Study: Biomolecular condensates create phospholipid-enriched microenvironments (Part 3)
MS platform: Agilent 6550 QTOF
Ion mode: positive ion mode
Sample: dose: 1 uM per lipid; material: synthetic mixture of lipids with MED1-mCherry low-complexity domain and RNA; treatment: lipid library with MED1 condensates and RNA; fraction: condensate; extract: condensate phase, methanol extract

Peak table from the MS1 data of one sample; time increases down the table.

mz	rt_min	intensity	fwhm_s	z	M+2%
255.159	1.94	3.3e4	19	-	-
371.314	1.94	3.1e4	49	-	-
192.086	1.94	2.6e4	15	-	-
283.226	1.94	2.6e4	71	-	-
299.221	1.94	2.0e4	47	-	-
370.258	1.94	2.0e4	38	-	-
230.139	1.94	1.9e4	18	-	-
263.229	1.94	1.9e4	21	-	-
253.215	1.94	1.8e4	52	-	-
272.187	1.94	1.6e4	22	-	-
329.270	1.94	1.6e4	34	-	-
371.075	1.94	1.5e4	9	-	-
121.051	1.94	1.4e4	33	-	-
192.069	1.94	1.4e4	5	-	-
629.152	1.94	1.4e4	8	-	-
198.185	1.94	1.3e4	21	-	-
239.199	1.94	1.3e4	35	-	-
342.304	1.94	1.3e4	33	-	-
183.101	1.94	1.3e4	34	-	-
181.049	1.94	1.3e4	17	-	-
338.234	1.94	1.2e4	23	-	-
199.096	1.94	1.2e4	31	-	-
211.169	1.94	1.2e4	26	-	-
370.333	1.94	1.2e4	33	-	-
165.090	1.94	1.2e4	31	-	-
137.095	1.94	1.1e4	30	-	-
232.155	1.94	1.1e4	26	-	-
254.212	1.94	1.1e4	9	-	-
229.178	1.94	9.7e3	5	-	-
165.054	1.96	4.1e4	66	-	-
149.023	1.96	3.9e4	22	-	-
255.194	1.96	3.4e4	69	-	-
353.233	1.96	3.4e4	41	-	-
227.198	1.96	3.3e4	34	-	-
269.247	1.96	3.2e4	42	-	-
335.330	1.96	3.0e4	21	-	-
287.195	1.96	3.0e4	10	-	-
297.242	1.96	3.0e4	84	-	-
283.263	1.96	2.6e4	44	-	-
195.136	1.96	2.3e4	34	-	-
271.226	1.96	2.2e4	43	-	-
273.172	1.96	2.1e4	26	-	-
213.184	1.96	2.1e4	40	-	-
285.206	1.96	2.0e4	44	-	-
325.273	1.96	2.0e4	40	-	-
272.222	1.96	2.0e4	25	-	-
291.264	1.96	2.0e4	12	-	-
243.159	1.96	2.0e4	37	-	-
279.160	1.96	1.9e4	30	-	-
313.158	1.96	1.8e4	12	-	-
278.181	1.96	1.8e4	27	-	-
370.224	1.96	1.8e4	4	-	-
327.254	1.96	1.8e4	40	-	-
339.289	1.96	1.7e4	37	-	-
223.168	1.96	1.7e4	18	-	-
161.095	1.96	1.6e4	36	-	-
167.106	1.96	1.6e4	24	-	-
301.237	1.96	1.6e4	25	-	-
287.223	1.96	1.6e4	31	-	-
349.346	1.96	1.6e4	36	-	-
171.137	1.96	1.6e4	38	-	-
277.249	1.96	1.6e4	28	-	-
301.212	1.96	1.5e4	36	-	-
203.106	1.96	1.5e4	23	-	-
251.197	1.96	1.5e4	21	-	-
267.159	1.96	1.5e4	31	-	-
341.270	1.96	1.5e4	33	-	-
258.207	1.96	1.4e4	23	-	-
111.044	1.96	1.4e4	33	-	-
199.169	1.96	1.4e4	36	-	-
169.086	1.96	1.4e4	33	-	-
279.230	1.96	1.3e4	32	-	-
357.295	1.96	1.3e4	31	-	-
353.304	1.96	1.3e4	35	-	-
220.141	1.96	1.3e4	35	-	-
363.361	1.96	1.2e4	34	-	-
249.221	1.96	1.2e4	31	-	-
259.192	1.96	1.2e4	30	-	-
197.153	1.96	1.2e4	33	-	-
224.128	1.96	1.1e4	34	-	-
252.240	1.96	1.1e4	6	-	-
386.328	1.96	1.1e4	28	-	-
193.122	1.96	1.0e4	29	-	-
402.321	1.96	9.0e3	5	-	-
269.211	1.98	3.6e4	72	-	-
255.231	1.98	3.2e4	39	-	-
241.182	1.98	3.1e4	31	-	-
209.155	1.98	3.1e4	19	-	-
241.215	1.98	3.1e4	40	-	-
391.284	1.98	2.9e4	33	1	-
173.083	1.98	2.6e4	22	-	-
237.221	1.98	2.4e4	44	-	-
285.242	1.98	2.3e4	47	-	-
239.157	1.98	2.2e4	33	-	-
257.175	1.98	2.1e4	41	-	-
323.185	1.98	2.0e4	41	-	-
267.195	1.98	1.9e4	44	-	-
236.164	1.98	1.9e4	47	-	-
342.226	1.98	1.8e4	39	-	-
199.133	1.98	1.7e4	35	-	-
314.271	1.98	1.7e4	30	-	-
280.190	1.98	1.7e4	42	-	-
266.175	1.98	1.6e4	9	-	-
300.256	1.98	1.5e4	34	-	-
259.157	1.98	1.4e4	32	-	-
330.261	1.98	1.4e4	16	-	-
217.107	1.98	1.4e4	19	-	-
286.239	1.98	1.4e4	33	-	-
215.127	1.98	1.3e4	24	-	-
225.184	1.98	1.3e4	34	-	-
372.316	1.98	1.3e4	33	-	-
186.076	1.98	1.3e4	21	-	-
302.237	1.98	1.3e4	30	-	-
253.179	1.98	1.3e4	31	-	-
155.070	1.98	1.2e4	17	-	-
216.124	1.98	1.1e4	17	-	-
289.245	1.98	1.1e4	24	-	-
322.294	1.98	1.1e4	31	-	-
191.105	1.98	1.1e4	24	-	-
227.129	1.98	1.1e4	26	-	-
281.209	1.98	1.1e4	10	-	-
333.204	1.98	1.1e4	17	-	-
261.241	1.98	1.0e4	6	-	-
265.252	1.98	1.0e4	26	-	-
269.139	1.98	1.0e4	28	-	-
219.173	1.98	9.9e3	28	-	-
374.290	1.98	9.7e3	30	-	-
283.187	1.98	9.7e3	29	-	-
281.177	1.98	9.7e3	9	-	-
706.452	1.98	9.5e3	29	-	-
269.177	1.98	9.0e3	19	-	-
201.110	1.98	8.9e3	28	-	-
227.164	1.99	3.3e4	44	-	-
299.258	1.99	2.9e4	48	-	-
297.278	1.99	2.7e4	43	-	-
213.149	1.99	2.2e4	41	-	-
149.059	1.99	2.2e4	38	-	-
355.320	1.99	1.8e4	42	-	-
307.201	1.99	1.6e4	36	-	-
229.143	1.99	1.6e4	36	-	-
181.122	1.99	1.6e4	34	-	-
325.309	1.99	1.5e4	37	-	-
246.171	1.99	1.5e4	27	-	-
211.132	1.99	1.5e4	37	-	-
249.184	1.99	1.4e4	37	-	-
355.286	1.99	1.4e4	34	-	-
243.196	1.99	1.4e4	32	-	-
197.117	1.99	1.2e4	32	-	-
332.242	1.99	1.2e4	22	-	-
328.287	1.99	1.2e4	33	-	-
243.123	1.99	1.2e4	30	-	-
232.118	1.99	1.1e4	21	-	-
254.140	1.99	1.1e4	31	-	-
346.259	1.99	1.0e4	30	-	-
298.201	1.99	1.0e4	8	-	-
145.097	1.99	1.0e4	12	-	-
427.377	1.99	1.0e4	30	-	-
583.414	1.99	1.0e4	30	-	-
381.335	1.99	9.7e3	25	-	-
213.113	1.99	9.6e3	29	-	-
235.130	1.99	9.5e3	24	-	-
397.368	1.99	9.1e3	27	-	-
242.181	1.99	8.8e3	23	-	-
312.190	2.01	4.0e4	44	-	-
207.065	2.01	2.9e4	56	-	-
341.304	2.01	2.3e4	46	-	-
327.289	2.01	2.1e4	44	-	-
170.081	2.01	1.8e4	17	-	-
265.181	2.01	1.5e4	35	-	-
89.070	2.01	1.4e4	32	-	-
354.285	2.01	1.4e4	32	-	-
255.124	2.01	1.3e4	33	-	-
308.282	2.01	1.3e4	28	-	-
275.163	2.01	1.2e4	32	-	-
153.091	2.01	1.1e4	31	-	-
195.102	2.01	1.1e4	22	-	-
385.328	2.01	1.0e4	7	-	-
241.145	2.01	9.6e3	11	-	-
383.318	2.01	9.4e3	28	-	-
276.195	2.02	4.3e4	51	-	-
212.164	2.02	3.1e4	36	-	-
271.191	2.02	2.2e4	43	-	-
313.237	2.02	2.1e4	30	-	-
309.171	2.02	2.0e4	42	-	-
934.640	2.02	2.0e4	44	-	-
341.196	2.02	1.8e4	39	-	-
369.336	2.02	1.4e4	36	-	-
109.100	2.02	1.4e4	36	-	-
367.991	2.02	1.2e4	24	-	-
209.187	2.02	1.2e4	24	-	-
214.181	2.02	1.2e4	34	-	-
135.116	2.02	1.2e4	25	-	-
355.231	2.02	1.2e4	29	-	-
383.352	2.02	1.2e4	33	-	-
369.302	2.02	1.2e4	30	-	-
265.214	2.02	1.1e4	32	-	-
309.279	2.02	1.1e4	30	-	-
369.253	2.02	9.5e3	29	-	-
157.087	2.02	9.4e3	9	-	-
155.087	2.02	8.5e3	9	-	-
